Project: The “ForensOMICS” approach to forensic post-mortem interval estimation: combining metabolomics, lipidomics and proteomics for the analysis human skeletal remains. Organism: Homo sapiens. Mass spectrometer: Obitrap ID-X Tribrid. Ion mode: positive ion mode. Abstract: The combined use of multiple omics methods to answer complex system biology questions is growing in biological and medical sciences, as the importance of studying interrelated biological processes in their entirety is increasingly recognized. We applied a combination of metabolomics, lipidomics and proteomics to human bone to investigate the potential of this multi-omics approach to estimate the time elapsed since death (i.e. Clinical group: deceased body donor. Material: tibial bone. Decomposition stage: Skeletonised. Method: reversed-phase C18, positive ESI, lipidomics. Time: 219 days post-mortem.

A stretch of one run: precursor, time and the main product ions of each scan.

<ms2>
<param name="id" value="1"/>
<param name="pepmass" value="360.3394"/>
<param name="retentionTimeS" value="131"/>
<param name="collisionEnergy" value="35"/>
<mzs>62.010 140.991 203.046 259.109 282.845 315.170 324.362 360.339</mzs>
<intensities>2153 2805 8950 10000 2438 2949 4646 9629</intensities>
</ms2>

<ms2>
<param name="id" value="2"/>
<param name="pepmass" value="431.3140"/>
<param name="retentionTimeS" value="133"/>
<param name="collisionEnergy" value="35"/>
<mzs>106.050 145.060 164.921</mzs>
<intensities>9904 10000 8606</intensities>
</ms2>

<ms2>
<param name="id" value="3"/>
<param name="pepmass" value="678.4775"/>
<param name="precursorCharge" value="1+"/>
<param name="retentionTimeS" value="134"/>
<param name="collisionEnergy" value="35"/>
<mzs>87.044 89.059 102.866 133.086 136.967 148.899 169.800 177.112 209.117 247.205 291.231 335.257 414.461 425.901 450.675 661.450 678.482</mzs>
<intensities>538 2720 392 1914 363 355 316 1150 389 1185 917 690 430 360 365 1454 10000</intensities>
</ms2>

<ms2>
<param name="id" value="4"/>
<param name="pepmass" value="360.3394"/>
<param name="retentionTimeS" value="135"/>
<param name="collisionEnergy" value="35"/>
<mzs>86.975 137.884 162.041 203.245 219.060 221.126 259.109 300.250 360.339</mzs>
<intensities>1934 1858 1934 1908 2463 1918 3088 2256 10000</intensities>
</ms2>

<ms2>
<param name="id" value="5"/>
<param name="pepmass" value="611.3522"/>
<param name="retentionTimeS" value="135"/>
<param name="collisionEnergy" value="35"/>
<mzs>89.059 96.945 131.038 199.181 244.788 340.258 435.101 550.979 579.556 611.359</mzs>
<intensities>8701 4624 4673 5342 4814 5420 5234 4951 5205 10000</intensities>
</ms2>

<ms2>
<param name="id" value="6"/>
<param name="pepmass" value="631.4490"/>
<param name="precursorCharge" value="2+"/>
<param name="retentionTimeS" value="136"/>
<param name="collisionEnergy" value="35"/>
<mzs>116.888 118.367 121.379 132.305 133.085 156.006 156.480 160.419 160.852 173.459 177.112 181.547 208.016 217.780 218.962 254.737 279.028 350.707 353.174 613.296 761.382 925.674</mzs>
<intensities>533 530 517 553 1227 772 613 767 640 10000 732 737 705 790 822 838 813 847 976 818 945 931</intensities>
</ms2>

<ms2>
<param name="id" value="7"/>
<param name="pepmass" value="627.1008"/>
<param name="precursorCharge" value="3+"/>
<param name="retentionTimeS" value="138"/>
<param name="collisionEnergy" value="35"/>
<mzs>173.459 177.112 185.783 190.217 203.093 221.138 242.921 279.231 329.211 692.827 948.527 1001.423</mzs>
<intensities>10000 2986 773 815 851 1407 818 1163 931 1256 980 1054</intensities>
</ms2>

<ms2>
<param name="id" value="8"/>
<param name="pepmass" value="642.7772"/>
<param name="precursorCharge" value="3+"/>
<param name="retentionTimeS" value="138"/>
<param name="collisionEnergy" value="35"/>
<mzs>154.734 156.952 173.462 177.112 189.416 194.234 195.607 200.396 236.917 241.216 256.836 293.159 295.227 300.029 429.234 597.454 625.452 665.705 681.528 810.335 1002.857 1231.501 1240.061 1761.807</mzs>
<intensities>773 809 10000 2162 760 963 919 947 965 2112 933 861 1176 1060 1493 1277 1334 956 974 1016 1150 1010 958 1373</intensities>
</ms2>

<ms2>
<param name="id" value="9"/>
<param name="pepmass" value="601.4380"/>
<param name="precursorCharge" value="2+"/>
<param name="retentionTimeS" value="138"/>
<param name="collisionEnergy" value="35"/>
<mzs>111.111 119.798 128.886 133.085 135.090 141.488 147.332 147.341 147.350 147.361 147.371 147.381 156.160 173.458 173.467 173.798 177.112 187.820 225.842 255.946 308.090 416.255 417.257 585.450 603.417 646.454 923.560 1103.527</mzs>
<intensities>1306 1183 1345 4949 1364 1257 1354 2396 2649 5557 2700 1703 1459 10000 3291 1420 2566 1381 1570 1628 1702 2421 2722 2371 2644 2227 2205 2053</intensities>
</ms2>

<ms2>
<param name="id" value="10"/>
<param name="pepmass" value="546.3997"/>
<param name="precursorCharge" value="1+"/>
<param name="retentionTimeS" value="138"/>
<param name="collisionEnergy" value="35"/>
<mzs>85.101 87.044 89.059 121.064 125.118 125.927 129.150 133.086 149.096 165.091 177.112 184.073 186.941 247.205 278.336 291.231 335.257 403.232 480.206 529.373 546.407</mzs>
<intensities>3059 1536 9204 3774 1240 1233 1157 7778 1583 2559 1659 2316 1217 3105 1212 5337 2783 3767 1251 10000 6772</intensities>
</ms2>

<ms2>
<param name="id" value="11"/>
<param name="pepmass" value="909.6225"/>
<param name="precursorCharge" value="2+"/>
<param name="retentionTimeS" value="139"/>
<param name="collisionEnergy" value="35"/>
<mzs>151.512 173.463 177.112 186.754 187.785 204.312 237.347 251.907 253.997 275.055 285.302 289.078 292.127 499.844 912.234</mzs>
<intensities>490 10000 1294 606 730 746 656 632 672 668 719 745 692 656 807</intensities>
</ms2>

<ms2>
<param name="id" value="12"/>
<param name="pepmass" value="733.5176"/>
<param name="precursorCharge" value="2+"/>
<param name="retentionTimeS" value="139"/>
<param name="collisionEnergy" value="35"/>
<mzs>133.086 147.339 147.349 147.359 147.369 147.378 147.388 147.397 164.584 173.463 192.508 220.274 223.070 228.600 251.929 260.041 266.283 338.716 425.059 592.123 596.400 654.850 717.459 722.371 735.522 961.115 1151.012</mzs>
<intensities>216 139 187 453 247 172 108 122 116 907 133 118 113 113 114 127 139 126 130 135 151 131 300 147 10000 147 150</intensities>
</ms2>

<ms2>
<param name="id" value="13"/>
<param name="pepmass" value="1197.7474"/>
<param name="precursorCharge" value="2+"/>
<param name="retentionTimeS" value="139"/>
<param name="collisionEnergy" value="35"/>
<mzs>157.821 167.111 173.461 207.640 209.490 284.948 311.864 405.923 577.787 600.147 660.998 731.432 771.474 862.476 863.469 1087.048 1142.913 1229.727 1261.774 1343.521 1832.854</mzs>
<intensities>1086 1194 10000 1215 1405 1254 1357 1633 1703 1489 1492 2539 1543 1509 1621 1505 1583 1722 1687 1414 1979</intensities>
</ms2>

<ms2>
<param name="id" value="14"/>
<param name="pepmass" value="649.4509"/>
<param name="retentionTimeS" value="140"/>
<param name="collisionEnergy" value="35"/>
<mzs>85.899 178.050 225.968 227.200 280.968 316.070 317.904 562.879 649.449</mzs>
<intensities>628 557 523 1921 624 565 609 539 10000</intensities>
</ms2>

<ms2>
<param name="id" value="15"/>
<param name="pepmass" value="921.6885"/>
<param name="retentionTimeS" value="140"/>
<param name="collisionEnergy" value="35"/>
<mzs>97.035 101.906 124.994 133.085 171.877 174.867 177.129 179.047 222.970 227.200 306.762 362.449 471.286 489.278 556.906 921.684</mzs>
<intensities>2920 2488 3413 5834 4578 4226 4436 4499 4936 5316 4854 4985 5828 5322 5058 10000</intensities>
</ms2>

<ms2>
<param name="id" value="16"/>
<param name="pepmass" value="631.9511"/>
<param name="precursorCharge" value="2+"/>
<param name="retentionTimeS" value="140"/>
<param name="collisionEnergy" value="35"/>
<mzs>114.476 114.855 131.094 132.562 133.086 135.374 145.685 147.286 147.333 147.341 147.351 147.361 147.370 147.381 154.255 168.018 173.461 198.301 209.671 261.324 342.096 541.053 1075.007</mzs>
<intensities>869 860 1072 943 2072 988 956 992 1556 1165 2698 4050 2190 1558 1357 1388 10000 1095 1348 1257 1382 1427 1401</intensities>
</ms2>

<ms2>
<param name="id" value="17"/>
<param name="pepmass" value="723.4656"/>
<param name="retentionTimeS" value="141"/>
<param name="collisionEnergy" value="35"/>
<mzs>91.042 92.883 149.063 149.074 164.862 281.349 375.782 517.769 637.221 723.473</mzs>
<intensities>1699 1887 1610 1797 1945 2155 1858 1842 1873 10000</intensities>
</ms2>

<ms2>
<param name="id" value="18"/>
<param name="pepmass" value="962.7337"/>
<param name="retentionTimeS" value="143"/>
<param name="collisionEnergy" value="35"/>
<mzs>104.073 117.091 145.011 149.056 161.154 173.154 231.196 233.851 510.732 550.526 679.299 694.561 726.312 757.727 837.734</mzs>
<intensities>2737 3530 3633 3689 4033 10000 7324 4607 4465 5005 4358 4609 4426 4602 5317</intensities>
</ms2>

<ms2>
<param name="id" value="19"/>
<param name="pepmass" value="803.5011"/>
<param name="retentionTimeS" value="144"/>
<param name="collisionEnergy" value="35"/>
<mzs>95.866 104.940 108.138 115.872 121.119 236.986 245.167 312.757 507.274 515.444 617.343 753.314</mzs>
<intensities>5264 4492 5425 5195 5942 7539 6885 10000 9800 8726 8315 8242</intensities>
</ms2>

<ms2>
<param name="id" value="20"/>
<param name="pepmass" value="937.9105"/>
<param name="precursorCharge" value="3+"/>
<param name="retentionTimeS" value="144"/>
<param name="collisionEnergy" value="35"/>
<mzs>162.884 164.256 173.456 173.466 174.065 196.630 212.102 242.150 305.402 360.174 470.215 489.304 513.116 538.322 618.356 696.782 731.438 833.341 839.947 840.375 862.473 975.558 986.601 1004.364 1029.723 1074.618 1145.680 1941.104</mzs>
<intensities>1554 1979 9414 5908 1699 1857 4072 2191 2233 1874 2000 2932 2124 2010 10000 1927 7637 2004 2214 2563 5122 4414 2336 2102 2600 3586 2131 2319</intensities>
</ms2>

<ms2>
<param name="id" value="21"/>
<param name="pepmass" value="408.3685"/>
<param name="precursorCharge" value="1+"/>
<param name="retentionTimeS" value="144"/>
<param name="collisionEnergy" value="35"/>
<mzs>104.106 117.968 132.044 132.080 160.075 162.863 171.955 188.911 343.222</mzs>
<intensities>469 450 761 1599 10000 406 509 363 1255</intensities>
</ms2>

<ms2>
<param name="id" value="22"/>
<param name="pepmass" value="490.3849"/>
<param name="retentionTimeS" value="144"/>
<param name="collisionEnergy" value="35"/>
<mzs>87.979 99.995 101.961 165.091 179.166 427.356 429.167 446.783 490.380</mzs>
<intensities>1804 1970 2673 10000 2222 2252 2430 2013 4214</intensities>
</ms2>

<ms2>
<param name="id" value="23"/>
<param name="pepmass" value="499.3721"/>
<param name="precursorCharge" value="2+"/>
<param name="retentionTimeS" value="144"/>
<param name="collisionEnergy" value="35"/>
<mzs>104.839 105.069 107.300 107.736 109.345 124.471 126.238 126.349 129.496 133.085 134.623 146.830 156.727 173.462 177.112 192.345 221.167 227.255 291.508 361.358 374.196 379.367 423.834 435.376 459.451 476.712 882.182</mzs>
<intensities>570 833 672 635 652 681 695 755 883 2824 689 769 901 10000 2129 887 987 991 1149 2280 1045 1253 1102 1740 1012 1068 1310</intensities>
</ms2>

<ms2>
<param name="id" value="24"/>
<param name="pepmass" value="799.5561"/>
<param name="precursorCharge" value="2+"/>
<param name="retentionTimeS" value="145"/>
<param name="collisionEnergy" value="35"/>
<mzs>133.086 134.089 140.592 173.459 177.112 195.394 208.071 221.138 221.639 242.996 283.175 313.309 357.336 433.814 480.471 662.160 799.555 833.152 965.130 1004.616 1092.671 1113.878 1135.783 1316.920 1361.943 1405.984 1407.099 1474.577</mzs>
<intensities>8081 999 635 10000 5215 614 696 2446 685 709 818 1625 1155 713 729 807 2321 833 880 1548 1007 853 964 939 898 1235 845 792</intensities>
</ms2>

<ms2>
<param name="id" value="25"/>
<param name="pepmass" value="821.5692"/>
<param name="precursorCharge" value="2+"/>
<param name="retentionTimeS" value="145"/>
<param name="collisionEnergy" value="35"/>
<mzs>144.895 147.334 147.354 147.364 147.373 147.383 154.435 162.281 173.461 177.112 208.171 211.913 214.068 221.138 222.546 225.513 313.309 314.313 321.699 336.068 516.361 630.727 813.555 814.059 1185.849 1229.857 1451.491 1465.106</mzs>
<intensities>985 1044 3486 3887 1782 1470 1082 1261 10000 6968 1350 1155 1466 1497 1125 1173 2151 1840 1249 1113 1284 1394 2322 2932 2433 1669 1584 1438</intensities>
</ms2>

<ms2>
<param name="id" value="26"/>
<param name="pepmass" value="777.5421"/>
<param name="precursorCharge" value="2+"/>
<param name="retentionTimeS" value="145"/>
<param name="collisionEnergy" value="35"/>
<mzs>133.086 149.540 152.819 156.434 157.188 160.243 173.456 173.466 177.112 182.715 203.298 221.138 250.708 275.895 313.310 374.969 461.354 678.103 777.550 985.935 1089.515 1128.970 1422.070</mzs>
<intensities>10000 944 876 1075 885 925 7432 6953 5449 1001 1143 3865 1202 1094 1255 1302 1271 1228 5142 1409 1339 1426 1333</intensities>
</ms2>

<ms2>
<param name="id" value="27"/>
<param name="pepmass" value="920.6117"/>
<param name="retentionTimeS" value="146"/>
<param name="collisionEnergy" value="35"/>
<mzs>102.063 103.881 124.094 133.086 147.899 154.087 177.112 218.828 227.200 232.754 236.156 297.091 302.178</mzs>
<intensities>1029 975 1368 3313 1403 1365 2007 1617 10000 1610 1331 1683 1512</intensities>
</ms2>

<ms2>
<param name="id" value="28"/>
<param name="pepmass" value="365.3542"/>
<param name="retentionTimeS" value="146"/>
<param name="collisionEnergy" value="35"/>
<mzs>151.096 179.075 201.950 227.244 296.295 324.909 347.305 347.341 365.352</mzs>
<intensities>1710 1381 1376 1367 2847 1646 2847 1879 10000</intensities>
</ms2>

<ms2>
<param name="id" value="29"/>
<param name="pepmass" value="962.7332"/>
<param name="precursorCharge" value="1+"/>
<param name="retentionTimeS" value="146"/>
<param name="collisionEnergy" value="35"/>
<mzs>102.091 115.112 128.920 135.958 171.786 173.153 240.225 390.218 490.860 742.544 750.268 962.731</mzs>
<intensities>2610 4404 3428 3621 3164 10000 4587 4202 4229 4832 5913 8247</intensities>
</ms2>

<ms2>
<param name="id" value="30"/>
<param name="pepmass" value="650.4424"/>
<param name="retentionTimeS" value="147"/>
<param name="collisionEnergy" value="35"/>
<mzs>78.999 81.956 89.059 174.099 184.073 208.899 241.226 261.244 507.790 650.447</mzs>
<intensities>630 530 818 613 10000 627 588 573 579 5068</intensities>
</ms2>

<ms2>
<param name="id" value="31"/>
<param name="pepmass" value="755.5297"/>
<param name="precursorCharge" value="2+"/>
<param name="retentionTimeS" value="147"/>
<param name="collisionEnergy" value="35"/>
<mzs>131.070 133.085 134.089 161.117 173.455 173.464 175.096 176.824 177.112 178.115 199.124 221.138 265.164 313.310 314.313 357.335 358.339 453.875 747.517 1005.617 1049.642 1097.793 1137.697 1141.825 1229.868 1258.478 1273.897 1317.930</mzs>
<intensities>1010 10000 1437 853 968 4236 691 543 4436 930 665 1714 533 1541 787 703 504 521 1107 552 580 607 522 615 716 528 660 714</intensities>
</ms2>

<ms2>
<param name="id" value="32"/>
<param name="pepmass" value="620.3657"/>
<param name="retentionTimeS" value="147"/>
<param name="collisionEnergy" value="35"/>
<mzs>89.059 133.086 147.081 165.090 184.074 194.794 198.987 204.769 227.200 277.214 347.736 491.286 561.191 603.409</mzs>
<intensities>10000 8420 3910 3627 4827 3093 4250 3457 7360 4263 3383 4857 5737 7980</intensities>
</ms2>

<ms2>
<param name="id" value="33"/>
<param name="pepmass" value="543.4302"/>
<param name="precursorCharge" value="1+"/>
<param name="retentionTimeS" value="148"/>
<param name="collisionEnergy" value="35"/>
<mzs>147.183 164.920 252.061 315.372 327.854 345.324 437.014 477.239</mzs>
<intensities>7920 8130 10000 8188 9663 8721 8662 8848</intensities>
</ms2>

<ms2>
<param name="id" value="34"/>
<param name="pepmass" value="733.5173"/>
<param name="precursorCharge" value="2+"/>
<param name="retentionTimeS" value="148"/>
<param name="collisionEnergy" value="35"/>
<mzs>131.070 133.086 173.459 175.096 177.112 199.125 221.138 229.651 243.151 265.163 309.190 313.310 353.217 357.336 397.243 725.007 725.505 733.526 828.509 872.539 916.565 960.593 987.595 1140.813 1141.822 1184.837 1185.841 1228.868</mzs>
<intensities>588 10000 1740 608 5625 1066 3145 982 814 621 668 1407 673 1349 802 758 1141 2164 577 784 645 876 581 883 587 818 870 738</intensities>
</ms2>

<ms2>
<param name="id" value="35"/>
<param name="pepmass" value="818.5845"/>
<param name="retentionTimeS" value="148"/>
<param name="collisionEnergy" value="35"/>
<mzs>89.059 117.091 133.085 150.039 184.073 208.926 270.141 273.181 465.236</mzs>
<intensities>9175 6162 9492 9995 9658 8145 8262 9316 10000</intensities>
</ms2>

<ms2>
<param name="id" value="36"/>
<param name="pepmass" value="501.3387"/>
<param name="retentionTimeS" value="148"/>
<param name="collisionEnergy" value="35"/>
<mzs>78.966 95.086 98.066 123.941 133.119 257.761 324.891 466.008 478.835 501.339</mzs>
<intensities>1283 1727 1395 1337 1270 1382 1270 1796 1592 10000</intensities>
</ms2>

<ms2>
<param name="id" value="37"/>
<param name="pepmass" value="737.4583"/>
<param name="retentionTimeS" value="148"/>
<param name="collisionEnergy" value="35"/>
<mzs>90.028 108.993 110.015 117.859 130.904 150.923 182.175 186.966 294.135 299.098 304.179 364.033 394.128 488.773</mzs>
<intensities>4396 6234 5630 5888 7036 7241 8356 8033 10000 9432 9003 9960 9650 9960</intensities>
</ms2>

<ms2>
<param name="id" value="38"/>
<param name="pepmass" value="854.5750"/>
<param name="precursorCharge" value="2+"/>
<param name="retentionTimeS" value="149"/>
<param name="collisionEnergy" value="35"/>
<mzs>145.321 165.112 171.692 173.456 173.465 182.450 196.651 227.200 228.203 237.591 266.267 322.935 362.165 406.471 427.310 463.253 494.031 588.247 686.262 854.581 921.637 1008.532 1246.560 1362.598 1640.846</mzs>
<intensities>274 317 316 1274 1704 316 327 10000 1136 430 358 339 378 489 389 417 414 403 425 434 389 429 415 497 479</intensities>
</ms2>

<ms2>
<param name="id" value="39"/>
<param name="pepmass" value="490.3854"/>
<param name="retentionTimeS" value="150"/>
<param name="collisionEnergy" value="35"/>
<mzs>75.992 89.059 89.075 91.905 94.941 165.091 347.342 427.319 445.330 485.883 490.381</mzs>
<intensities>3523 5149 3351 3545 3156 10000 4403 4896 4174 4276 5127</intensities>
</ms2>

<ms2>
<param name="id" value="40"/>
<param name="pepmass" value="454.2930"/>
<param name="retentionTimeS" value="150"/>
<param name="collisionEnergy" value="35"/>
<mzs>89.059 133.085 149.044 239.149 262.729 313.273</mzs>
<intensities>4771 3666 1846 3564 2057 10000</intensities>
</ms2>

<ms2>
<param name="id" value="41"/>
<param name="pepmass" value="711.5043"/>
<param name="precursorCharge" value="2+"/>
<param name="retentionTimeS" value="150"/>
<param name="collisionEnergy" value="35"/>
<mzs>131.070 133.085 173.457 173.466 177.112 199.125 221.138 229.651 243.150 265.164 309.190 313.309 353.217 357.336 397.241 703.499 711.504 960.592 962.484 1048.645 1052.766 1053.757 1096.789 1140.813 1141.829 1185.852 1228.874 1273.896</mzs>
<intensities>880 10000 3613 2651 5234 1669 2042 779 765 1014 853 1714 958 1140 685 818 2256 648 641 1161 845 883 997 923 743 681 711 687</intensities>
</ms2>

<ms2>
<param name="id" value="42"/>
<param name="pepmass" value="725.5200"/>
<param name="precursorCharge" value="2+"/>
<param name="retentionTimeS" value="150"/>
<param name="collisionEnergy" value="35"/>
<mzs>131.070 133.085 173.456 173.466 175.096 177.111 199.125 221.138 255.327 316.674 341.341 351.164 386.540 485.294 544.181 717.005 717.507 725.529 727.186 828.512 899.538 960.588 1012.064 1081.801 1141.899 1169.845 1241.222 1404.951</mzs>
<intensities>735 10000 5029 4182 812 5469 911 2820 695 759 1127 730 727 850 705 1000 1240 942 661 923 858 1455 786 956 781 1340 802 808</intensities>
</ms2>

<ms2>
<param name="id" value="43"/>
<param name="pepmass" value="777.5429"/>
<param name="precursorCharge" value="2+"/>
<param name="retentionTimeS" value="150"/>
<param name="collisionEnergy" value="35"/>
<mzs>131.070 133.085 134.089 147.343 147.353 147.362 147.373 173.458 175.096 177.112 199.125 221.138 229.651 265.164 283.175 309.189 313.309 327.200 357.335 397.241 592.362 769.024 960.593 1004.618 1048.644 1096.788 1136.687 1228.860</mzs>
<intensities>1013 10000 833 963 1148 1887 917 4285 821 6040 1148 2500 856 1278 884 1179 1559 909 1003 873 1031 1104 848 1217 1207 872 825 1039</intensities>
</ms2>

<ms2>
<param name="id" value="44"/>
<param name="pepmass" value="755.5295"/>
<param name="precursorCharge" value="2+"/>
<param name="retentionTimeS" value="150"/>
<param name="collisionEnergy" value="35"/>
<mzs>133.085 136.649 139.279 139.756 160.501 170.970 171.413 171.572 173.458 173.467 177.112 183.624 210.885 232.563 287.426 300.143 540.181 620.994 1121.693 1126.668 1214.435</mzs>
<intensities>5391 942 1082 1306 1213 1060 1227 1218 10000 3088 1824 1205 1329 1550 1720 1395 1582 1656 1814 1614 1726</intensities>
</ms2>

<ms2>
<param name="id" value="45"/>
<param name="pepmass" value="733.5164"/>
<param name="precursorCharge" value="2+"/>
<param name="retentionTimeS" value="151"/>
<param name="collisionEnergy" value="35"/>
<mzs>125.033 127.936 133.085 140.745 140.805 142.326 149.395 159.722 173.458 173.469 177.112 219.123 221.138 226.491 231.903 239.402 261.816 274.179 308.645 313.309 357.336 395.281 686.976 733.526 1193.064</mzs>
<intensities>652 699 6006 902 1024 770 850 974 10000 1937 3960 1105 2686 952 1042 955 1155 1287 1022 1270 1323 989 1229 3210 1368</intensities>
</ms2>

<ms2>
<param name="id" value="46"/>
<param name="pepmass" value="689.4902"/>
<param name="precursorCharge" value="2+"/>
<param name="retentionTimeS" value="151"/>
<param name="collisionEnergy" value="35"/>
<mzs>121.609 133.085 149.097 150.054 162.293 173.460 177.112 178.149 199.125 210.577 218.013 221.138 239.561 298.166 424.476 537.819 548.265 627.425 690.993 797.577 810.957 1376.825</mzs>
<intensities>670 6895 860 926 934 10000 2947 904 867 867 966 1370 1046 1047 1091 1104 1019 1166 1388 1226 1130 1241</intensities>
</ms2>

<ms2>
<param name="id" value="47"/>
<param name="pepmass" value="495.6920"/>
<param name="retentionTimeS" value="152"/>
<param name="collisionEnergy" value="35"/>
<mzs>71.085 86.096 89.059 96.135 99.014 104.106 133.085 281.327 283.174 297.154 470.232</mzs>
<intensities>4637 4358 7733 2676 2676 3976 9442 3014 10000 3117 3091</intensities>
</ms2>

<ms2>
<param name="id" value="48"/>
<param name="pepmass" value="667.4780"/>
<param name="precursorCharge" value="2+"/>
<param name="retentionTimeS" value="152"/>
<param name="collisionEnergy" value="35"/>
<mzs>131.070 133.085 134.089 173.458 175.096 177.112 199.125 221.138 265.164 309.191 313.309 353.217 357.335 658.967 659.465 667.479 767.456 784.488 811.483 872.537 873.540 916.568 943.568 960.587 1009.741 1053.772 1140.814 1185.860</mzs>
<intensities>681 10000 585 2277 903 6084 1420 2214 1151 656 1899 1078 1188 1063 1218 1566 666 635 648 1083 720 916 597 567 782 623 841 662</intensities>
</ms2>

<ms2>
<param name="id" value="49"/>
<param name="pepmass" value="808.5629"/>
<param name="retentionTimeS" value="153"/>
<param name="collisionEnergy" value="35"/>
<mzs>105.941 133.137 147.815 164.919 184.073 364.749 415.191 808.572</mzs>
<intensities>1597 2405 2013 2212 10000 2502 2489 5176</intensities>
</ms2>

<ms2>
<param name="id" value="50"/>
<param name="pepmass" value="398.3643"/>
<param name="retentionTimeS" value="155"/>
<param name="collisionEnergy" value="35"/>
<mzs>73.902 118.127 242.957 283.799 309.277 336.298 398.361</mzs>
<intensities>6343 6953 7573 6880 9863 10000 8721</intensities>
</ms2>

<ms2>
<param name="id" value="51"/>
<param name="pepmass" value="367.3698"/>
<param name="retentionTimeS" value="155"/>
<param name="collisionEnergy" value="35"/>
<mzs>86.096 89.114 152.968 269.295 326.382 348.745 349.320 367.368</mzs>
<intensities>9678 5150 4637 6390 4159 4257 4610 10000</intensities>
</ms2>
